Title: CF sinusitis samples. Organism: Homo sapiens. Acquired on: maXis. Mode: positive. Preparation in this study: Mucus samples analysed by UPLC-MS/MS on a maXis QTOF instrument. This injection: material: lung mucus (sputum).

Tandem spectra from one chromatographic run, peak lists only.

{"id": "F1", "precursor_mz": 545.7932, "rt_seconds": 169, "masses": [98.0589,127.0874,155.0861,299.1698,341.1895,435.2809,447.3507,466.7726,474.4401,480.4891], "heights": [36.3,100.0,72.1,38.2,47.1,53.4,38.2,38.2,38.7,39.2]}

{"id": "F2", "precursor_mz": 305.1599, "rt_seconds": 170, "masses": [186.0144,222.9295,227.8873,239.0364,245.9020,250.9380,259.9328,260.9252,263.9073,305.1574], "heights": [11.4,11.2,15.4,10.5,14.6,12.3,11.2,12.6,26.8,100.0]}

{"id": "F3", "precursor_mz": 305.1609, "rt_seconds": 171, "masses": [95.0648,198.9662,212.9160,214.8795,233.0527,239.0610,258.0016,260.9316,263.9021,305.1622], "heights": [39.9,41.6,42.2,43.4,41.6,39.9,58.4,100.0,55.5,63.0]}

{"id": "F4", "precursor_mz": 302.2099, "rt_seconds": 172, "masses": [126.0573,129.1041,156.9108,159.0797,186.9330,197.9223,242.9105,248.9495,249.9417,270.9042], "heights": [53.3,100.0,41.8,43.0,47.3,43.6,41.8,46.1,44.8,47.3]}

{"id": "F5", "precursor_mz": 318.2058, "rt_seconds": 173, "masses": [109.0562,110.0716,124.9781,129.1019,141.0682,239.9357,269.9267,278.9125,286.1494,309.9138], "heights": [64.2,74.0,66.7,100.0,59.3,64.2,57.7,59.3,60.2,78.0]}

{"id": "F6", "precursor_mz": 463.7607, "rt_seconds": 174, "masses": [169.0948,215.1411,216.1458,318.1818,357.1977,361.9272,369.7036,377.6903,405.2198,432.1931], "heights": [13.1,100.0,16.2,10.5,15.6,10.5,9.8,12.0,10.1,9.9]}

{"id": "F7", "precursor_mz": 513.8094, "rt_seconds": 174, "masses": [127.0827,129.1017,155.0799,215.1402,229.1544,389.2334,442.4436,459.1888,471.6526,513.8082], "heights": [39.5,32.9,20.6,100.0,23.6,20.8,17.3,18.2,18.0,45.6]}

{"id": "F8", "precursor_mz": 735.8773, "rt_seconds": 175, "masses": [155.0823,331.1648,331.6588,380.1852,427.2549,519.7406,536.9309,537.2630,538.2922,633.9791], "heights": [100.0,32.1,31.1,35.4,36.8,33.0,36.3,33.0,45.8,31.1]}

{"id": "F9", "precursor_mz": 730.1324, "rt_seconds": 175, "masses": [244.1307,245.1378,331.1654,413.2702,500.5031,516.2800,536.5851,635.6739,644.0021,674.7111], "heights": [100.0,50.4,26.7,23.2,22.3,20.0,20.3,26.1,27.5,18.6]}

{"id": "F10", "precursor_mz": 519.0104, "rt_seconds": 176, "masses": [102.0621,333.9279,383.4128,395.9865,442.4919,468.7224,479.6955,494.7450,498.4950,507.5132], "heights": [67.1,57.3,67.8,71.3,69.9,79.0,62.3,58.7,100.0,83.2]}

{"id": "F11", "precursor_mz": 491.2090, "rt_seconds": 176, "masses": [133.0599,172.0867,173.1305,203.1052,302.1133,335.6868,371.1860,402.2344,430.1281,475.8283], "heights": [43.0,26.8,65.1,100.0,39.8,28.9,29.6,29.6,28.9,27.5]}

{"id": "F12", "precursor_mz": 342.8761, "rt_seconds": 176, "masses": [102.0553,129.1042,133.0857,177.1146,201.0988,201.1230,240.0806,246.0940,253.0543,253.1275], "heights": [49.3,42.8,100.0,56.3,37.2,61.5,36.4,34.2,36.4,36.8]}
